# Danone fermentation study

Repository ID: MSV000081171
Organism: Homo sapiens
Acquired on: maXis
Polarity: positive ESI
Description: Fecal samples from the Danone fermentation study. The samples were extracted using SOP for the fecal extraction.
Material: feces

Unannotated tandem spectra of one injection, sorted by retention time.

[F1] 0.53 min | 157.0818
157.0849[100]
106.9864[11]
141.0857[7]
147.0466[7]
83.0843[6]
99.0400[6]
125.0066[6]
97.0638[6]
154.0397[6]
93.0693[5]
132.9567[5]
129.0540[5]
135.0014[5]
124.9847[5]
135.9568[5]
117.9600[5]
131.9742[4]
113.9608[4]

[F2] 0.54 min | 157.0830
157.0850[100]
139.0736[15]
115.0744[8]
74.9377[6]
112.0757[6]
151.9910[6]
128.0201[5]
138.0683[5]
123.0389[4]
115.9565[4]
117.9375[4]
135.9477[4]
124.9954[3]

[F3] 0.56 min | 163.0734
163.0751[100]
105.0326[61]
144.0450[18]
151.0255[14]
130.0290[12]
118.0286[9]
151.0601[8]
134.0572[6]

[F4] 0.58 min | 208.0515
162.0552[100]
190.0477[23]
163.0545[8]
144.0428[8]
191.0525[6]
161.0758[6]
168.0181[4]
194.0624[3]
116.0459[3]
103.0401[3]
148.0850[3]
183.9203[3]
126.0595[2]
205.0467[2]
205.1201[2]
126.0270[2]
155.9762[2]
197.0163[2]

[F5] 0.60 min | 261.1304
261.1284[100]
237.0670[15]
245.1416[8]
240.2641[7]
184.0428[7]
149.0175[7]
217.1836[7]
169.0547[6]
237.9766[6]
251.0759[6]
234.0120[6]
245.0611[6]
241.1093[5]
143.0002[5]
205.0454[5]
215.1366[5]
227.1450[5]
238.9271[5]

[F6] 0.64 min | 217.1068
217.1037[100]
105.0315[14]
123.1179[9]
191.0577[6]
197.0114[5]
215.0245[5]
205.0504[5]
144.1007[5]
139.1127[4]
199.1146[4]
199.0993[4]
119.0039[4]
133.0988[4]
126.0631[3]
148.9713[3]
209.0718[3]
105.0570[3]
116.0708[3]

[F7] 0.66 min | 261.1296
261.1287[100]
206.0389[10]
224.1278[9]
204.0148[8]
165.0772[8]
101.0556[7]
215.0612[7]
220.9639[7]
189.0379[6]
221.0544[6]
84.0441[6]
124.0466[6]
214.1513[6]
207.0355[6]
215.1385[6]
223.1125[6]
160.9080[6]
187.0394[6]

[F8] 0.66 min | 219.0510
105.0319[100]
195.0520[36]
197.0096[34]
189.0466[16]
217.1008[16]
112.9879[16]
209.0645[15]
151.0255[13]
184.0930[13]
207.0472[13]
95.0462[11]
90.0552[10]
131.0039[10]
171.0335[9]
204.0552[9]
182.0861[9]
123.0760[9]
214.9935[8]

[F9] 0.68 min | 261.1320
237.0603[100]
191.0594[81]
197.0211[63]
184.1075[61]
97.0996[49]
133.0213[49]
225.1563[49]
164.0395[47]
209.0734[42]
238.9287[42]
130.0844[39]
232.0581[37]
236.9209[37]
219.0517[33]
181.0851[32]
214.1480[32]
244.0584[32]
150.0663[30]

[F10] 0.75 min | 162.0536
162.0545[100]
144.0450[18]
131.9729[7]
105.0316[6]
112.0135[5]
119.0340[4]
134.0538[4]
135.0670[3]

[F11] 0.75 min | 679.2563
365.1355[100]
337.1030[46]
366.1385[25]
338.1059[7]
339.1156[3]
133.0137[2]
450.0639[2]
264.0190[2]
400.0180[2]
639.5036[2]
316.0796[2]
330.8615[2]
663.7950[2]
399.0313[2]
473.0828[2]
483.1199[2]
590.5735[2]
276.8727[2]

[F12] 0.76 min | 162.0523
162.0542[100]
105.0324[20]
144.0440[20]
134.0603[9]
74.9734[6]
116.9704[6]
127.0731[6]
145.0508[5]
83.0740[5]
102.0854[5]
138.9865[4]
116.0382[4]

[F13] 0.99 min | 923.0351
789.9861[100]
677.9761[65]
247.9323[43]
565.9619[37]
321.9295[29]
790.9966[17]
545.9607[16]
678.9822[16]
431.9452[12]
454.9357[11]
319.9345[10]
808.0021[10]
341.9327[10]
657.9713[10]
250.9114[9]
246.9225[9]
175.9875[8]
245.9355[8]

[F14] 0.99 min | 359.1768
163.0748[100]
263.0781[14]
304.1268[13]
246.0764[13]
105.0305[11]
164.0794[10]
193.1244[9]
283.1017[9]
248.0884[9]
141.0212[8]
199.0928[8]
325.0520[8]
223.0163[8]
243.0527[8]
89.0566[7]
197.0784[7]
151.0712[7]
266.9267[7]

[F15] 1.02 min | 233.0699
215.0239[100]
105.0326[77]
160.9901[31]
218.0699[28]
118.0469[25]
180.0902[23]
209.0626[23]
190.0470[20]
197.0017[19]
178.9980[18]
207.0238[18]
138.1252[17]
188.0365[16]
196.9787[15]
203.0586[15]
231.0810[14]
199.0644[14]
201.0422[14]

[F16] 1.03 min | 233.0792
233.0766[100]
197.0094[16]
105.0306[10]
212.0579[9]
127.9898[7]
125.0927[7]
171.0822[7]
127.0781[5]
184.2378[5]
176.9853[5]
218.0378[5]
218.0733[5]
197.9984[5]
101.0777[4]
177.0502[4]
227.0703[3]
95.0742[3]
214.0061[3]

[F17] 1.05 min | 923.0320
789.9905[100]
677.9760[52]
565.9612[34]
321.9301[23]
247.9316[19]
453.9464[16]
319.9317[15]
433.9397[15]
678.9737[14]
175.9839[12]
245.9375[10]
657.9723[10]
543.9581[9]
655.9775[8]
259.9344[8]
545.9542[8]
675.9753[8]
791.0060[8]

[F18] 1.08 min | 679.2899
365.1353[100]
337.1026[67]
366.1372[19]
338.1098[7]
366.0917[4]
367.1409[4]
337.0468[4]
365.0806[4]
219.0969[3]
134.9713[3]
402.0095[3]
261.2029[3]
307.1304[3]
451.0305[3]
615.2290[2]
149.0605[2]
345.1396[2]
630.8568[2]

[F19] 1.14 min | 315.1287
149.0586[100]
105.0324[15]
150.0615[11]
95.0479[2]
165.0571[1]
149.0198[1]

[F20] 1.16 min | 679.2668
365.1375[100]
337.1048[67]
366.1446[28]
338.1086[17]
337.0266[5]
367.1460[4]
285.0658[4]
457.0614[4]
339.1068[4]
179.0001[3]
217.0712[3]
580.0703[3]
347.8499[3]
402.0764[3]
230.1672[3]
106.0352[3]
414.0366[3]
473.5169[3]

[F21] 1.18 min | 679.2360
365.1376[100]
337.1052[72]
338.1084[19]
366.1380[17]
517.6288[5]
367.1420[4]
338.9042[3]
350.6618[3]
318.9639[3]
529.3854[3]
552.0856[3]
638.6469[3]
210.8495[3]
196.0996[2]
551.6693[2]
240.0273[2]
246.9873[2]
339.1336[2]

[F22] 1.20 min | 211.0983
149.0576[100]
105.0319[60]
181.9567[9]
81.0679[5]
149.1294[5]
176.9829[5]
163.0902[4]
158.9608[4]
89.0553[4]
106.0353[4]
150.0664[4]
168.0380[4]
120.0811[3]
125.1106[3]
186.9652[3]

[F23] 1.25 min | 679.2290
365.1345[100]
337.1047[44]
366.1379[21]
338.1052[10]
367.1359[6]
336.3595[3]
86.9822[3]
163.0748[3]
396.1177[3]
605.0723[3]
339.1104[2]
367.0967[2]
149.0591[2]
327.0382[2]
633.8231[2]
364.1603[2]
243.0933[2]
439.0140[2]

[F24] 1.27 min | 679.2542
365.1352[100]
337.1031[58]
366.1362[18]
365.0955[8]
338.1028[7]
599.1094[3]
536.5748[2]
339.0992[2]
525.7216[2]
586.7847[2]
323.0111[2]
624.0402[2]
486.7366[2]
516.0345[2]
298.0534[2]
149.0545[2]
428.0173[2]
446.7939[2]

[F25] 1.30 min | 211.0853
149.0602[100]
105.0353[30]
211.0884[19]
143.0749[8]
150.0636[8]
164.1019[6]
85.0957[6]
106.0370[5]
135.1163[5]
197.9322[5]
140.9567[4]
187.0087[4]
209.1537[4]
123.0421[4]
150.0883[4]
192.0211[4]
131.0006[4]

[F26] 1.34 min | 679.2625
365.1361[100]
337.1013[25]
366.1389[22]
338.1095[14]
367.1419[6]
422.0709[2]
365.0830[2]
562.4094[2]
368.1507[2]
409.0886[2]
307.0447[2]
339.1001[2]
339.7691[2]
441.1229[2]
596.7578[2]
198.9214[2]
290.9489[2]
365.1946[2]

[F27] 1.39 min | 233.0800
233.0775[100]
102.0557[20]
105.0324[20]
197.0094[10]
215.0112[8]
188.0701[8]
209.0803[8]
113.9741[7]
218.0713[6]
202.2250[6]
173.0476[5]
209.0618[5]
179.0041[5]
209.9555[4]
116.9829[4]
131.9704[4]
81.0312[4]
117.0008[4]

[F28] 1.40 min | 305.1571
305.1594[100]
105.0330[12]
212.0741[10]
181.0241[10]
263.0787[9]
217.0600[8]
285.0476[8]
137.0596[6]
266.0254[6]
303.0779[6]
106.0378[6]
181.0031[6]
233.0727[6]
262.0616[6]
89.0217[5]
281.1214[5]
88.0744[5]
153.0804[5]

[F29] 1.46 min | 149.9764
105.0322[100]
149.9765[56]
105.0108[17]
95.0475[12]
131.9341[10]
106.0457[9]

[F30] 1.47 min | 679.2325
365.1353[100]
337.1012[35]
366.1400[12]
338.1179[4]
367.1418[4]
366.1010[2]
233.0841[2]
267.0672[2]
479.0944[2]
652.0091[2]
208.0764[2]
365.0190[2]
302.3677[2]
312.0541[1]
447.7026[1]
306.0275[1]
507.5371[1]
337.0487[1]

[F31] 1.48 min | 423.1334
291.0852[100]
139.0380[84]
123.0429[43]
292.0914[36]
207.0648[16]
337.0960[10]
179.0193[9]
140.0447[9]
231.9595[9]
181.0473[9]
291.0270[9]
166.0545[8]
237.0474[8]
165.0151[8]
400.8424[8]
130.9972[7]
279.0892[7]
165.0531[7]

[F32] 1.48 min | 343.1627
163.0736[100]
105.0337[24]
164.0778[15]
312.3677[3]
321.0700[3]
300.9368[3]
267.0146[3]
205.0456[2]
165.0724[2]
323.1646[2]
262.8884[2]
203.9872[2]
241.0765[2]
267.1587[2]
114.1016[2]
250.9006[2]
264.0099[2]
270.0587[2]

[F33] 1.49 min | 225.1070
225.1095[100]
105.0318[21]
113.9628[9]
156.0368[8]
215.0286[8]
191.1055[7]
199.0158[7]
188.0364[6]
203.0258[6]
150.0482[6]
159.0784[6]
170.9610[6]
119.0480[5]
149.0611[5]
132.9716[5]
151.9805[5]
190.9659[5]
195.0087[5]

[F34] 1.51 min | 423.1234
291.0839[100]
139.0385[54]
165.0537[12]
123.0436[11]
140.0465[9]
207.0573[9]
161.0645[8]
147.0440[8]
359.0395[7]
139.0064[7]
169.0479[7]
355.1936[7]
156.9760[7]
292.0876[7]
354.9932[7]
121.0681[6]
180.9912[6]
338.0971[6]

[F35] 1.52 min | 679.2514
365.1345[100]
337.1042[43]
366.1389[25]
338.1075[9]
367.1440[3]
367.0821[2]
438.0587[2]
149.0597[2]
243.3074[2]
539.8395[2]
617.0995[2]
293.8589[2]
336.7851[2]
285.9303[2]
398.4288[2]
519.9922[2]
258.9448[1]
576.3796[1]

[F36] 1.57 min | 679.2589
365.1346[100]
337.1061[49]
366.1381[21]
338.1080[9]
367.1469[5]
365.0758[3]
163.0816[3]
525.4683[2]
347.0885[2]
186.9832[2]
326.9288[2]
483.1796[2]
249.7374[2]
375.1009[2]
338.0489[2]
366.4105[2]
288.8857[2]
421.8223[2]

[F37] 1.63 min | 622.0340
622.0316[100]
475.9966[14]
265.9514[12]
309.9503[12]
339.0491[12]
87.8906[12]
456.0016[11]
181.0318[11]
269.9386[11]
291.0861[11]
558.0181[11]
516.2371[10]
403.8966[10]
446.9995[10]
539.9504[10]
365.1253[9]
509.9309[9]
415.9731[8]

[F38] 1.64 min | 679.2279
365.1368[100]
337.1041[72]
366.1361[25]
337.0565[5]
338.1040[5]
339.1223[4]
340.2659[3]
263.9677[3]
515.9708[3]
165.0901[3]
538.5389[3]
248.9822[3]
425.2800[3]
366.0441[3]
276.9804[2]
454.9711[2]
631.8151[2]
125.0899[2]

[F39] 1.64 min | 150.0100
105.0333[100]
116.0284[10]
148.0533[10]
123.0795[8]
125.9562[8]
127.9740[6]

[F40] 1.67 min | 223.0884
136.9303[100]
149.0127[74]
200.1198[74]
105.0284[65]
177.0006[65]
215.0306[65]
208.9638[53]
169.0534[51]
178.0827[49]
187.0952[49]
165.0879[47]
118.9209[44]
152.0018[44]
157.0171[44]
196.9781[40]
197.0090[40]
172.9482[37]

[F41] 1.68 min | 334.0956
149.0588[100]
334.0978[11]
150.0614[10]
105.0319[7]
77.0361[7]
149.0294[5]
331.2219[4]
151.0992[3]
215.0053[3]
99.0449[3]
114.0551[3]
151.0617[3]
196.0732[3]
228.1970[3]
233.0802[3]
329.1393[3]
105.0163[2]
180.0634[2]

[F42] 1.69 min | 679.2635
365.1349[100]
337.1019[54]
366.1420[27]
338.1071[14]
149.0536[3]
337.0526[3]
167.0229[2]
334.9395[2]
457.0119[2]
150.0578[2]
186.0037[2]
587.1018[2]
364.8560[2]
519.5596[2]
290.0984[2]
425.0680[2]
450.4897[2]
497.1296[2]

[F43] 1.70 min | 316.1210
149.0587[100]
150.0620[14]
105.0321[10]
149.0150[2]
102.0881[1]
128.1050[1]
151.0599[1]
218.1642[1]

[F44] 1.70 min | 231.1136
197.0122[100]
130.0639[58]
158.0927[52]
105.0256[49]
100.0365[48]
115.0529[46]
209.0578[43]
215.0132[43]
127.1437[41]
145.0156[41]
165.0140[41]
176.1126[39]
185.1066[39]
200.0281[38]
151.0280[36]
206.9622[36]
168.0688[35]
160.9881[32]

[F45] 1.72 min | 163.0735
163.0745[100]
105.0341[28]
118.9413[4]
84.0155[4]
130.0433[4]
130.0249[4]
87.0420[3]
131.9704[3]
84.9562[3]
137.0948[3]
106.9176[3]

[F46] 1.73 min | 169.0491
141.0526[100]
169.0473[79]
126.0322[13]
127.0343[12]
109.0309[9]
154.0237[6]
145.0538[6]
136.0573[6]
79.0197[5]
109.0994[5]
127.0522[5]
152.9692[4]
151.0920[4]
109.0508[3]
90.9788[3]
151.0715[3]

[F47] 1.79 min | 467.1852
467.1895[100]
339.1027[16]
395.1964[10]
292.0352[10]
362.1292[10]
331.1400[8]
337.0972[8]
85.0251[8]
311.8243[8]
160.9878[7]
285.0290[7]
295.0226[7]
370.0695[7]
305.0287[6]
373.0769[6]
418.7852[6]
452.1417[6]
153.0896[6]

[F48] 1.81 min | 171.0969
171.0995[100]
150.0136[12]
142.0582[11]
155.0345[9]
105.0351[8]
148.0197[7]
130.0621[7]
119.0591[6]
162.0538[6]
128.1455[5]
148.0541[5]
157.9960[5]
111.0766[5]
125.0982[5]
104.0103[4]
130.0041[4]
112.0265[4]
141.0551[4]

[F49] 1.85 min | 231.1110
158.0950[100]
214.0866[94]
197.0089[76]
105.0330[54]
143.0796[53]
188.0673[42]
183.9159[40]
116.9993[39]
214.1506[39]
220.0864[35]
189.1154[34]
191.0370[34]
214.9897[31]
224.0191[31]
197.0496[29]
154.0663[27]
156.1413[27]
116.0034[25]

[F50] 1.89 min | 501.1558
501.1505[100]
348.1190[11]
191.0288[9]
279.0759[9]
283.0790[8]
123.0420[8]
119.0136[8]
272.0963[8]
289.0035[8]
261.1083[7]
337.1049[7]
499.1728[7]
287.0057[7]
434.1714[7]
445.1028[7]
456.9258[7]
137.0614[7]
151.0088[7]

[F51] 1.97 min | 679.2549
365.1345[100]
337.1034[50]
366.1393[16]
338.1087[7]
339.1081[4]
367.1413[4]
170.0684[3]
182.0835[3]
313.0594[3]
467.1020[2]
223.0630[2]
292.9124[2]
243.0953[2]
331.9700[2]
480.5526[2]
533.5420[2]
677.2432[2]
365.0518[2]

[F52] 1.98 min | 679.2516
365.1356[100]
337.1037[46]
366.1423[18]
338.1085[8]
366.0978[3]
367.1440[3]
637.5411[3]
319.0823[3]
365.0705[2]
234.9908[2]
373.2047[2]
502.1603[2]
339.1124[2]
575.9991[2]
617.0815[2]
368.1656[2]
470.0841[2]
677.2281[2]

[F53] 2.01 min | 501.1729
139.0406[100]
309.2038[59]
406.1267[56]
211.0551[54]
345.1483[52]
401.7053[52]
498.1415[52]
259.0506[51]
347.1331[51]
471.1410[51]
175.0375[49]
485.0325[49]
215.0212[48]
353.0800[48]
138.0624[46]
257.0096[46]
379.1370[46]
164.0719[43]

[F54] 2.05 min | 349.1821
349.1824[100]
185.0790[17]
154.0562[5]
186.0805[3]
105.0322[2]
153.0562[2]
170.0547[2]
303.1065[2]
312.0995[2]
287.0949[2]
345.9040[2]
184.9716[2]
345.0682[2]
329.1176[2]
139.0391[2]
178.0577[1]
347.1432[1]
138.0547[1]

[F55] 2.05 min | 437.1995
223.0703[100]
116.0707[69]
195.0757[61]
322.1379[58]
294.1510[23]
122.0598[13]
277.1371[12]
394.0202[12]
167.0605[11]
435.1451[11]
306.0948[10]
348.1045[10]
267.0675[10]
249.0653[9]
323.1457[9]
201.0886[9]
247.1089[9]
303.0833[9]

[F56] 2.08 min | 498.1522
185.0808[100]
498.1534[37]
227.0914[30]
317.1254[24]
209.0799[22]
153.0581[20]
194.0533[18]
281.1053[18]
416.1181[12]
334.0959[11]
477.8522[11]
170.0560[10]
167.0687[10]
301.0549[9]
283.1504[8]
293.0975[8]
197.0741[8]
161.0605[8]

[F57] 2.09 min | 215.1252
215.1250[100]
195.0474[12]
105.0317[11]
129.0195[11]
168.0016[10]
183.9948[9]
146.0815[8]
153.0941[8]
141.9519[7]
154.1197[7]
213.0567[7]

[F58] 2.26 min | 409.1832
409.1830[100]
407.1929[17]
124.0397[10]
268.0756[9]
109.0264[8]
229.1007[6]
141.0534[5]
320.1168[4]
325.1202[4]
269.0940[4]
106.0327[4]
222.1035[4]
278.1513[4]
237.1163[4]
388.0875[4]
155.0587[4]
406.6704[4]
192.0340[4]

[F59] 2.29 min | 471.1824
471.1859[100]
469.1613[12]
209.0845[12]
259.0800[12]
235.0862[11]
417.4582[10]
368.0808[9]
233.0773[9]
243.0986[9]
249.1099[8]
402.0085[8]
190.0526[8]
196.0740[8]
289.1609[8]
307.1248[8]
105.0329[7]
166.0594[7]
281.0203[7]

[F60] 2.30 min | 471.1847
471.1828[100]
469.1678[9]
209.0733[9]
182.0602[7]
440.1563[6]
121.0319[6]
195.0807[6]
337.0813[6]
181.0190[5]
277.0998[5]
145.0538[5]
172.1322[5]
234.0920[5]
403.1075[5]
410.9881[5]
143.0674[4]
226.0799[4]
135.0658[4]
